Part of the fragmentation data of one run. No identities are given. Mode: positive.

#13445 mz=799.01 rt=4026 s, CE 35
Product m/z	Relative
406.4694	35.6
670.1781	20.4
687.7178	31.2
690.1382	46.4
697.4283	23.7
713.6561	25.4
739.2256	21.8
740.5473	40.5
755.5635	60.6
761.2744	48.8
770.3282	95.7
771.0988	20.4
772.2333	40.5
776.0544	62.7
779.0412	54.0
779.9609	76.9
780.7287	37.0
783.5210	100.0
784.8712	22.8
786.1768	21.0
786.8961	31.5
787.9180	24.5

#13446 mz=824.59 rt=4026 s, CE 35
Product m/z	Relative
406.0648	25.5
550.4312	14.7
692.8032	22.5
713.5131	14.8
728.2236	15.6
775.7602	17.2
777.9782	25.7
779.4767	19.9
782.2842	24.2
785.2170	14.3
788.3798	14.3
793.3856	21.4
794.9742	25.7
797.6649	25.0
798.3303	14.6
799.8663	17.0
805.2054	18.5
808.5706	43.4
810.5586	96.8
811.5726	100.0
812.4515	53.4
813.9176	20.3

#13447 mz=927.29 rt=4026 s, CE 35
Product m/z	Relative
683.3997	41.7
734.9100	22.7
766.5547	29.2
777.7267	35.0
810.6675	100.0
811.7634	48.4
814.3831	23.9
818.5239	23.0
848.1035	35.7
856.5670	85.4
864.3846	52.1
874.2500	53.0
880.1260	50.7
881.1036	56.3
882.9917	43.7
894.9371	25.2
898.8126	37.8
902.7385	85.7
908.8768	68.4
911.0023	30.1
912.5301	29.3
914.8655	22.9

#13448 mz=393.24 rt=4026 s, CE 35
Product m/z	Relative
166.0181	5.3
199.9968	9.5
228.0712	25.4
234.1294	11.9
262.0938	100.0
375.1659	4.9

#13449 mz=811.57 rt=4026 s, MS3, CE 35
Product m/z	Relative
386.2335	5.7
473.3912	5.6
494.2719	5.6
550.6412	41.7
663.2481	14.8
680.2112	16.2
714.4620	20.3
774.3920	47.2
788.7783	100.0
793.7377	21.6
794.6277	21.2

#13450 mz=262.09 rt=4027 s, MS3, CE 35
Product m/z	Relative
234.0587	100.0

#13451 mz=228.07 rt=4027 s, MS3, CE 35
Product m/z	Relative
200.0844	100.0

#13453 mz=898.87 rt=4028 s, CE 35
Product m/z	Relative
406.1519	18.9
760.6500	23.4
779.7328	15.4
805.0635	29.0
809.8540	35.9
810.6534	65.9
811.6374	28.8
825.3387	27.2
830.4836	18.2
831.6494	20.7
835.0530	31.6
846.2908	15.8
861.4778	15.9
862.7822	19.1
863.7797	15.9
865.1439	22.8
865.8561	24.4
869.1000	24.7
874.8111	73.9
878.8242	25.0
881.1307	69.7
882.9744	100.0

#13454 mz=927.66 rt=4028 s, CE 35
Product m/z	Relative
810.4891	100.0
811.4014	45.8
818.7526	75.7
819.5683	37.3
826.5468	29.4
839.4255	33.4
856.7924	59.1
868.3223	28.3
869.4042	34.9
871.8030	34.6
880.4767	68.5
886.1752	40.6
890.2690	27.8
892.3033	34.9
893.2823	62.9
897.0200	33.2
899.9064	30.1
902.9380	53.4
908.4078	35.1
909.0729	80.9
911.8466	30.5
914.6203	30.3

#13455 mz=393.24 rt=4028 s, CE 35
Product m/z	Relative
165.9743	4.2
200.1267	7.4
228.0832	25.8
234.1210	8.1
262.0800	100.0
375.1109	7.4

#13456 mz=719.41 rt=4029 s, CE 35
Product m/z	Relative
405.8448	21.9
522.1874	8.6
526.2086	9.7
581.8019	17.8
643.6355	16.6
652.5308	9.2
658.7177	14.2
665.3173	7.7
683.8389	16.6
685.6550	8.0
691.4529	8.3
693.9766	17.3
696.5633	15.2
697.5777	11.9
698.8601	8.6
704.4421	8.3
705.3209	53.0
706.7399	46.3
707.3646	70.6
707.9742	28.4
709.2197	100.0
710.1003	11.6

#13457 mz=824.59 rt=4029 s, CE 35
Product m/z	Relative
405.9715	16.7
702.1088	13.5
713.6302	14.6
735.6022	12.9
759.7553	12.5
773.3215	25.3
774.5726	21.8
778.2105	19.8
781.0833	13.0
792.0215	26.2
793.5995	16.2
797.4816	15.6
799.0029	32.2
799.9807	24.6
803.6968	14.3
804.7764	49.8
806.1495	17.7
808.1592	13.9
810.6063	100.0
811.5901	35.7
812.6438	14.4
813.6876	18.6

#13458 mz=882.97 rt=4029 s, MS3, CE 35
Product m/z	Relative
401.8469	90.3
587.5157	15.3
637.1084	10.0
715.1266	100.0
727.0204	6.1
777.8322	32.6
810.9022	35.1
811.7297	6.9
839.9998	20.9
840.8996	17.9
854.5783	7.0
869.3303	36.0
870.6380	99.2
871.2517	45.3

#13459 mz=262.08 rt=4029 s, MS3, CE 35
Product m/z	Relative
233.9921	100.0

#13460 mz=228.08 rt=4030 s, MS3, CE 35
Product m/z	Relative
92.9702	9.4
200.1694	100.0

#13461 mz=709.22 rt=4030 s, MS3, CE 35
Product m/z	Relative
398.3852	6.3
475.9734	7.3
479.4572	12.9
493.5245	4.8
522.2723	29.7
564.0977	27.3
566.4433	7.3
588.2210	57.5
589.0914	46.7
614.5432	6.5
654.6387	28.2
659.1401	100.0
667.4803	10.5
668.3143	10.1
670.6481	15.1
680.0373	76.2
681.9373	9.3
692.6355	65.5
693.7894	16.2
697.3925	54.2
705.1349	10.9

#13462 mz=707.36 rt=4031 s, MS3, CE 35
Product m/z	Relative
226.6685	8.3
405.8321	15.1
437.6525	8.3
462.6488	30.2
517.5693	93.4
526.8489	37.2
557.4904	16.6
574.6835	19.4
594.5311	9.4
596.7082	40.0
660.0036	19.4
662.6138	12.5
665.5384	50.5
667.5289	30.5
673.6033	64.7
676.0458	7.7
685.0712	100.0
690.5395	30.6
691.7735	96.5
693.5926	33.9
698.9783	8.4
699.7740	15.6

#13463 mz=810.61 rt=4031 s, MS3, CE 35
Product m/z	Relative
262.9917	31.3
360.2057	36.5
434.3827	90.6
451.5092	64.0
473.3996	100.0
474.3762	28.5
493.0700	25.8
515.1758	48.9
516.3896	59.7
517.5760	27.6
575.5513	25.0
650.7860	22.8
651.6079	17.8
662.7414	91.4
663.4464	38.1
679.3257	99.0
697.5423	97.4
698.9136	18.0
747.1950	25.0
755.9247	42.4
793.6707	35.5
802.5811	22.9

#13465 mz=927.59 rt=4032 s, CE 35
Product m/z	Relative
777.7880	27.3
790.6490	24.8
803.7298	26.8
809.2372	30.6
810.4782	100.0
811.7304	49.8
826.7248	24.9
848.2170	43.0
849.0272	43.3
859.7407	76.7
865.9551	40.3
874.4297	28.9
880.1414	95.8
881.0835	34.5
882.6069	85.4
892.2606	70.0
902.8728	40.3
908.2519	40.4
909.0147	53.0
911.5732	25.0
914.1425	46.2
915.3349	36.0

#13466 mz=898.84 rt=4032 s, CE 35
Product m/z	Relative
643.7145	23.4
688.1495	24.1
770.6923	25.8
788.1806	34.2
801.6359	22.1
805.2665	26.8
810.6224	100.0
811.6358	50.7
831.1190	43.2
857.1323	26.2
860.7794	25.8
861.8292	28.8
864.7475	39.8
866.9796	35.6
868.3851	22.5
869.4763	60.7
874.5647	85.4
878.6531	33.6
881.0883	95.5
881.9813	34.9
882.9186	33.2
884.4750	34.0

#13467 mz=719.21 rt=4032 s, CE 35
Product m/z	Relative
389.3195	4.4
403.1960	4.0
406.3381	7.5
526.2616	5.5
550.3901	5.2
650.9587	4.4
658.8217	5.1
664.7582	11.5
679.9514	9.7
691.8803	5.3
696.3232	14.0
697.2702	5.2
698.5016	5.6
700.8597	10.4
703.7207	7.6
704.9547	13.0
705.7343	17.8
706.3469	5.6
707.4270	54.7
708.3582	7.1
709.2094	100.0
710.1923	8.4

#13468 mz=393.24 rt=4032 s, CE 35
Product m/z	Relative
166.0011	5.5
200.1763	7.8
228.0024	32.8
234.0723	13.1
262.0280	100.0
375.1194	8.9

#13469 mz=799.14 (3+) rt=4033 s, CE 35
Product m/z	Relative
764.9659	15.0
769.3192	11.4
784.0254	14.7
785.0858	18.5
810.4603	17.4
811.6209	11.9
830.3138	10.0
847.7496	12.9
855.2812	13.5
860.5856	10.8
870.2042	17.5
881.3002	11.3
882.9091	61.6
890.5485	14.0
893.1540	13.9
895.3513	14.6
904.5262	10.7
908.8788	13.8
909.5302	10.5
911.5273	100.0
1923.0968	10.2
1996.4979	19.3

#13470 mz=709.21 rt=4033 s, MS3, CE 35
Product m/z	Relative
240.2387	9.7
289.7327	8.8
462.9431	9.8
514.4557	10.9
526.5947	8.8
543.1429	39.4
623.4061	100.0
637.0841	16.7
642.9571	35.8
649.8172	7.3
665.4334	83.1
667.6199	10.1
683.8768	20.6
698.3425	22.4

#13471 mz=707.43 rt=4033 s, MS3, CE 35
Product m/z	Relative
442.3281	20.7
587.7895	43.5
597.7313	27.5
616.1602	17.5
621.9799	31.4
639.7064	12.8
653.0809	54.3
665.2889	35.3
667.5709	29.4
673.9621	15.0
678.9059	96.4
683.6104	15.5
686.2361	23.6
688.4700	20.4
689.5585	23.2
690.2829	19.3
691.2975	21.3
691.9034	100.0
693.5277	25.3
694.1518	97.9
699.3400	54.4
704.1683	12.2

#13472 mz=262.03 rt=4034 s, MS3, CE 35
Product m/z	Relative
234.0817	100.0

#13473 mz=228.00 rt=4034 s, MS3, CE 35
Product m/z	Relative
200.3212	100.0

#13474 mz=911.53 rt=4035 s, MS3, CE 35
Product m/z	Relative
316.8206	18.2
325.2849	15.3
582.0226	91.7
597.3256	21.2
668.9601	18.0
682.5318	21.7
733.0443	37.5
741.0306	9.3
752.0755	16.1
753.5642	32.0
761.0438	26.4
763.2108	29.6
779.0096	27.4
788.2187	19.6
807.2775	64.6
812.9909	17.0
815.0949	35.4
825.7124	100.0
832.7651	12.5
859.8123	78.2
875.0258	6.9
891.7312	68.9

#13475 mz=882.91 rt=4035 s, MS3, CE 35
Product m/z	Relative
406.3582	7.4
552.5261	6.7
637.6219	5.9
643.4380	14.8
648.8525	14.4
699.7078	17.5
736.1625	7.1
751.2269	21.9
794.3325	23.3
797.9902	27.0
810.4831	10.1
840.6984	17.3
860.6408	28.2
862.9850	20.9
872.0286	100.0

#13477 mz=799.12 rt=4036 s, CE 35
Product m/z	Relative
406.0729	72.5
550.4549	27.1
667.5729	24.1
668.5355	23.3
700.8952	20.6
713.4404	36.3
736.9951	23.2
742.8815	19.9
745.8416	39.0
760.4366	20.2
766.8243	48.0
768.9243	94.0
771.1461	90.0
775.9043	29.8
777.2680	37.0
779.0638	100.0
779.9565	39.4
781.2128	34.0
782.1967	25.0
784.9669	60.2
786.3094	43.9
788.2403	46.5

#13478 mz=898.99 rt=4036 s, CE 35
Product m/z	Relative
788.5600	24.7
805.4744	19.5
810.6219	100.0
811.5399	24.8
818.4402	16.9
830.7153	33.4
831.7288	23.5
835.3479	47.8
836.6531	21.1
848.9310	17.7
855.0652	21.8
862.1672	17.0
863.0178	18.7
864.4286	33.4
866.1385	18.6
874.1211	42.8
875.0410	29.6
877.4269	18.9
881.1909	39.8
882.8347	65.0
883.6329	36.8
887.5032	20.8

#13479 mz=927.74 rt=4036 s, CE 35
Product m/z	Relative
790.3176	22.4
810.5686	57.7
811.7059	27.3
815.6633	15.9
818.7037	24.1
857.3715	16.5
860.6032	16.2
863.6149	16.5
871.9670	25.9
880.3928	100.0
881.3625	26.8
882.3651	15.0
883.3576	25.1
890.2019	21.5
892.4651	16.0
893.3328	18.2
902.9375	30.1
906.7033	29.5
908.5842	65.6
909.2859	23.6
913.7610	17.1
914.4135	36.8

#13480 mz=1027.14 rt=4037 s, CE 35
Product m/z	Relative
739.7144	21.2
810.5956	66.8
896.4519	20.4
932.2866	20.0
945.6161	57.1
947.1575	17.2
949.4865	17.1
950.5869	38.3
953.1771	20.1
959.7590	21.6
960.5115	29.5
962.2966	27.9
968.0587	18.9
972.9084	25.0
976.9634	25.1
981.9011	27.8
989.9468	42.0
1001.6792	81.3
1006.4087	74.5
1008.9241	100.0
1011.2244	19.4
1011.9890	20.9

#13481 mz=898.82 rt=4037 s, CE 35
Product m/z	Relative
667.8463	16.2
770.1306	17.6
810.5332	100.0
811.6700	37.1
812.6312	12.1
818.4767	13.4
821.9713	14.4
835.3150	27.4
859.4103	12.4
863.2165	21.9
864.6046	33.7
867.8604	23.6
868.9116	24.5
874.4631	28.1
875.3209	12.7
876.9367	18.2
881.2767	31.4
882.9130	78.5
883.8726	15.1
885.3954	12.0
887.1013	12.6
888.8139	13.1

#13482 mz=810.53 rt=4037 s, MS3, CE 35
Product m/z	Relative
368.6606	32.6
499.4689	27.3
516.3553	100.0
517.4253	30.0
531.8286	36.7
533.2095	16.4
633.6324	19.4
634.4764	86.2
651.5438	39.9
679.6378	46.1
697.6043	65.8
792.3102	57.1
793.3586	79.7

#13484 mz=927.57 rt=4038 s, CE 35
Product m/z	Relative
734.8343	31.7
790.2041	49.1
807.4821	68.4
810.5961	65.1
811.5345	58.9
818.6970	31.9
836.9985	38.5
857.4554	35.3
862.9445	36.1
863.8121	33.4
874.1804	35.1
880.4294	89.0
881.3584	36.7
882.5211	49.5
883.3480	55.7
892.6711	65.8
895.5201	31.3
902.8196	85.6
908.6032	82.9
909.4050	37.2
911.6005	65.7
914.0452	100.0

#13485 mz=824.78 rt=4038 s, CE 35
Product m/z	Relative
406.1057	37.9
608.7477	13.5
667.6172	15.0
687.0015	10.5
713.5912	10.3
753.2767	13.8
760.4730	14.7
770.3860	12.0
774.9205	11.1
777.9043	18.1
778.8342	42.6
792.8538	19.4
794.2656	13.8
795.3809	36.1
799.5028	17.8
800.2004	10.5
801.6969	19.4
809.3480	33.1
810.5873	100.0
811.5939	42.9
812.2477	42.0
813.3467	13.7

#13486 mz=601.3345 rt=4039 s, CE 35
Product m/z	Relative
309.9476	34.4
353.3041	13.4
359.2877	34.3
413.4721	57.1
425.1287	26.1
440.2159	33.0
467.8666	27.9
470.6977	24.9
484.2855	17.6
486.1701	58.2
487.4997	23.1
498.5342	13.5
529.6364	32.3
540.1400	23.2
544.7535	24.1
545.6285	25.5
551.6584	8.7
564.7650	11.4
578.7875	100.0
579.5045	49.6
582.7659	53.9
584.2086	24.1

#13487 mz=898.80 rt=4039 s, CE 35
Product m/z	Relative
405.6934	29.3
803.9722	20.6
805.2592	38.8
809.5588	22.7
810.5793	100.0
811.6175	54.9
829.4802	24.6
830.7293	37.7
835.6176	29.3
843.4464	41.1
845.7731	22.5
848.4954	38.1
851.9618	22.8
861.9700	26.0
863.8528	35.2
866.2891	32.5
867.1135	20.2
869.1309	20.7
874.5117	92.5
880.9291	39.1
882.7385	64.3
886.6820	20.2

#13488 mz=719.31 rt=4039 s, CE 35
Product m/z	Relative
358.3945	4.3
406.0681	13.1
460.7293	5.6
499.3752	6.5
550.4257	7.2
551.5453	4.5
585.7736	4.6
627.8134	13.2
671.7082	6.3
675.1200	7.4
682.4042	5.6
685.7335	8.3
688.8487	5.5
694.7896	4.1
704.6635	18.0
706.0328	10.7
707.3923	100.0
708.5397	10.5
709.4202	38.8

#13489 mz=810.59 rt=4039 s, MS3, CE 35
Product m/z	Relative
233.1681	14.1
256.3102	17.1
434.2238	15.5
474.4672	24.8
499.2839	11.0
517.7302	23.3
529.7757	10.6
561.3617	14.7
563.3492	42.1
634.7618	50.8
660.6108	100.0
665.6354	29.9
697.7634	52.4
698.9063	7.0
764.8873	13.9

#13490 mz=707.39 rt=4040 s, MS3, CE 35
Product m/z	Relative
256.1302	18.9
522.1666	55.4
550.8754	40.9
555.6175	13.7
574.3062	28.2
579.2257	33.6
598.5154	15.5
601.8940	18.1
647.1851	15.9
661.0187	14.6
661.9734	24.2
664.9460	70.3
667.5741	35.3
668.7260	29.1
680.2483	17.3
684.3758	52.5
687.6875	32.1
688.7300	100.0
691.0634	61.6
692.9539	57.1
695.4101	56.4
696.8276	68.2

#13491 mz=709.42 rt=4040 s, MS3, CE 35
Product m/z	Relative
595.0213	42.4
667.7288	8.4
669.6104	31.2
680.0496	8.8
693.7783	29.8
695.8400	100.0
700.1838	7.5
701.4261	6.1

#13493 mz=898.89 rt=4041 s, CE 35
Product m/z	Relative
405.9583	30.5
530.2333	18.0
760.0662	24.2
768.6737	25.6
769.9323	30.4
802.7914	23.6
810.5576	100.0
811.6693	37.8
824.0270	19.3
830.9395	35.0
835.2938	41.3
835.9274	28.3
857.7045	19.9
861.7990	43.0
863.3047	21.6
865.0901	18.9
868.5685	29.3
869.6158	23.9
874.7231	62.6
878.7206	32.7
881.5269	34.1
883.2814	65.7

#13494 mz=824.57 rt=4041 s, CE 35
Product m/z	Relative
713.4155	18.9
731.5762	15.2
735.5309	16.3
771.9055	15.1
773.2805	13.7
777.5595	11.9
778.6004	19.1
784.5942	14.5
788.8123	14.5
789.9124	10.9
794.5346	22.3
795.2922	28.4
799.9346	32.1
804.1113	19.3
804.9035	20.1
807.6539	12.9
809.2126	29.0
810.4946	100.0
811.4691	67.6
812.1474	46.4
812.9879	14.3
814.4194	42.5

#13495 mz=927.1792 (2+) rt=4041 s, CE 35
Product m/z	Relative
763.5156	34.8
810.4521	66.6
900.3459	46.4
906.6968	33.8
964.8127	42.6
971.1446	31.8
987.6440	63.5
1001.5607	35.8
1013.8065	36.9
1025.3784	41.8
1027.1294	100.0
1037.8577	52.0
1041.6721	86.0
1063.9086	40.5
1065.2853	43.3
1080.0754	34.2
1101.6162	37.9
1116.0286	72.4
1138.8348	34.6
1160.1122	37.0
1166.7406	32.8
1280.6007	32.2

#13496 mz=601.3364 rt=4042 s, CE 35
Product m/z	Relative
230.2929	8.8
309.8116	9.7
340.4041	29.4
406.3586	40.7
411.5062	11.2
431.2925	11.4
445.8842	43.3
465.3998	11.5
466.0726	10.9
466.6970	9.6
468.3182	10.1
470.1872	10.2
492.3265	19.4
495.6547	13.9
508.0994	58.4
539.3673	10.5
550.3557	31.0
573.1623	60.7
582.5980	59.3
583.3909	59.2
589.5114	100.0
592.4565	33.3

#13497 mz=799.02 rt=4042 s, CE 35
Product m/z	Relative
405.9656	53.1
684.4005	42.7
693.4672	27.8
712.3260	31.8
713.5651	50.7
725.1346	37.6
742.0516	33.2
746.4604	36.3
753.1396	40.5
759.7283	61.7
767.2913	51.1
768.2349	37.9
768.9709	38.2
770.4141	42.0
771.5131	100.0
773.8312	29.5
774.4601	31.8
777.9476	34.3
783.4442	67.1
785.1143	75.8
785.8832	48.1
788.4622	47.9

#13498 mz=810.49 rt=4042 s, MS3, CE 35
Product m/z	Relative
233.0802	19.7
261.1125	16.6
434.6264	12.2
499.1376	50.9
516.4711	81.9
523.0348	21.2
530.8440	17.1
533.3317	32.6
550.7025	29.4
570.3869	38.6
636.4096	18.2
640.7366	30.7
662.5980	39.0
664.0179	62.8
679.6393	14.1
697.5084	57.5
711.7200	37.0
733.8055	79.2
748.8597	30.6
792.7397	100.0
793.6581	42.0
794.7007	65.2

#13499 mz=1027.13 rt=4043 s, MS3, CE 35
Product m/z	Relative
394.4164	10.5
476.8804	23.6
494.6581	7.8
499.5586	12.6
505.2645	7.8
572.6615	18.0
730.1069	11.8
739.3505	100.0
785.4139	8.0
792.7345	8.0
810.6138	21.9
851.7621	20.1
856.9045	16.3
865.9497	8.1
931.7638	27.5
951.6331	40.4
956.6694	20.1
987.5474	16.6
997.9430	17.0
1006.0530	12.3
1009.3481	24.7
1011.2520	17.3

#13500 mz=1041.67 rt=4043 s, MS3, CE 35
Product m/z	Relative
1011.1523	100.0

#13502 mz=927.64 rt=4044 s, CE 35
Product m/z	Relative
792.2216	24.9
805.2265	23.0
805.9567	23.7
810.6016	100.0
811.6069	42.3
814.6547	38.1
818.6390	44.3
826.4977	24.0
852.5096	27.0
853.5154	33.1
869.3946	20.8
880.4208	91.5
881.7252	29.4
888.2192	21.5
892.1995	21.9
901.8905	32.7
902.6382	33.6
903.3826	48.1
905.7394	32.2
908.8404	67.2
911.7591	23.8
913.8429	48.5

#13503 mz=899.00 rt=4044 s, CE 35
Product m/z	Relative
406.0547	23.5
739.2297	27.5
742.0349	18.6
769.2480	19.0
791.4470	26.6
810.4453	100.0
811.6224	52.0
831.3516	20.1
835.7654	31.5
846.2753	35.8
858.0084	24.6
860.4879	32.4
862.5814	46.4
864.1573	32.8
864.7654	67.6
869.3223	52.1
872.3166	29.1
875.0940	18.9
880.9906	22.0
881.9160	38.6
882.8608	47.8
885.1534	23.8

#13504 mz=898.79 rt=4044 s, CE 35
Product m/z	Relative
809.8365	67.3
810.6434	100.0
812.6284	29.7
815.3527	36.1
826.9562	25.0
830.5566	26.2
831.4528	38.2
835.3586	73.8
851.2108	34.8
855.3130	47.9
860.5060	55.0
863.3177	32.1
864.5549	79.3
865.3679	27.0
866.5402	35.9
869.2889	55.8
870.0645	24.3
874.6022	51.9
879.3464	26.4
880.9093	62.0
887.0314	39.3
887.6907	66.9

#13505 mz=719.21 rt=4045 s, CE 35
Product m/z	Relative
405.9041	13.4
515.6160	7.5
526.6251	5.3
545.8306	5.2
602.4219	7.2
619.1730	13.8
625.3102	6.7
652.3943	6.0
658.6617	5.9
675.9050	6.5
689.7507	5.2
690.9444	8.8
693.7201	9.5
694.5195	11.2
695.2279	16.1
697.5938	10.5
704.2878	21.0
705.1317	12.0
706.4350	38.8
707.3809	76.9
708.0842	9.7
709.1893	100.0

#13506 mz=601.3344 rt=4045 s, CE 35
Product m/z	Relative
213.0434	58.2
309.1776	26.5
318.0775	31.9
381.4686	16.8
391.3849	18.8
451.8160	30.9
463.0321	18.8
464.9703	49.4
473.3722	33.6
484.9921	21.0
491.0872	35.5
492.1630	22.0
517.1419	26.6
541.2233	52.5
542.2994	24.7
554.5744	28.5
555.4374	32.7
571.6241	30.8
572.3871	36.5
583.6232	100.0
584.5031	44.4
585.4474	20.6

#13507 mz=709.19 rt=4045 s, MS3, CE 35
Product m/z	Relative
219.0974	10.1
287.1433	7.0
331.3377	17.6
335.1564	24.5
471.0198	13.1
516.8111	26.6
536.1035	9.3
551.1749	100.0
603.1412	39.6
617.2143	15.8
628.3912	7.5
649.2117	6.6
658.6815	12.8
659.7078	18.1
662.5509	28.4
667.9457	9.3
674.4887	36.4
676.1010	70.8
681.9251	95.1
691.3698	9.7
692.0688	33.8
694.0484	87.9

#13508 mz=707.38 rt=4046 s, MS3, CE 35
Product m/z	Relative
213.5234	9.8
362.5211	22.5
437.7108	16.6
522.0847	27.2
537.5969	12.7
550.7715	8.1
556.6319	6.5
565.6069	6.9
627.8210	33.7
634.6972	69.8
649.3962	26.3
667.9664	5.6
669.6236	100.0
680.4079	94.1

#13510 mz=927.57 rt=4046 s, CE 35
Product m/z	Relative
692.4963	26.9
777.5864	23.8
790.6916	34.6
807.6197	29.9
810.6479	91.3
811.8345	34.8
818.6536	39.5
819.4943	46.7
839.7256	32.1
860.5673	20.5
868.3079	26.8
877.4279	22.3
880.3962	62.5
881.4929	61.2
882.6332	45.8
887.8836	29.5
893.5660	23.9
902.6792	39.3
908.6476	100.0
911.7596	23.7
914.0615	45.8
915.1154	21.1

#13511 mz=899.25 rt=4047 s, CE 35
Product m/z	Relative
750.2154	18.9
760.2023	27.7
770.3656	29.1
810.5392	85.5
811.6434	42.9
812.5532	19.9
830.4357	19.3
835.3207	31.2
838.5215	28.7
843.7983	30.1
854.4217	17.8
859.7294	22.2
862.4586	100.0
863.6180	40.9
864.7713	52.0
869.6103	56.1
877.3007	21.8
880.9636	71.5
881.9142	22.9
883.1401	54.5
884.5540	33.3
887.6801	63.3

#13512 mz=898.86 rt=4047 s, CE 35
Product m/z	Relative
611.6846	38.0
714.6171	35.7
736.7036	66.4
738.5960	45.6
780.4767	33.3
794.5329	61.9
800.6590	48.6
810.1830	97.4
810.9576	95.1
811.6822	70.1
831.2863	35.6
835.8033	100.0
838.0333	34.2
843.1088	39.6
862.7382	65.6
865.0910	45.1
869.1983	88.3
874.6427	54.2
875.8216	61.6
881.1119	38.5
882.6954	94.8
887.1207	32.4

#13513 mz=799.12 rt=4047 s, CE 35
Product m/z	Relative
406.1781	24.0
578.7520	27.9
600.9622	24.1
614.5709	23.2
658.5931	25.3
665.8347	25.9
709.9624	34.2
723.1312	48.1
737.2713	65.0
745.3807	73.4
750.5965	38.0
756.5246	45.1
762.3566	24.5
768.9572	100.0
769.8890	87.1
773.7983	42.8
776.3489	28.5
777.3795	29.8
779.5368	32.9
783.6400	88.1
784.6453	57.1
788.2947	41.7

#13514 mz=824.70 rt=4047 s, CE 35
Product m/z	Relative
405.9421	27.4
734.8578	15.7
739.5004	20.9
755.5349	16.0
767.2538	15.6
768.4680	21.0
778.2518	29.0
779.4324	26.9
783.2537	19.5
793.6218	26.3
795.5229	40.2
797.4481	25.6
798.2346	16.0
801.8672	35.2
803.1986	24.6
805.0912	47.8
806.1511	17.0
810.0395	37.7
810.6648	100.0
811.8384	69.5
812.5685	34.1
813.6550	24.2

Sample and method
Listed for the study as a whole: food metagenome, blank sample
MS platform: LTQ-FT (Thermo Fisher Scientific)
Sample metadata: organism: food metagenome; food: Cheese (Parmesan)
Data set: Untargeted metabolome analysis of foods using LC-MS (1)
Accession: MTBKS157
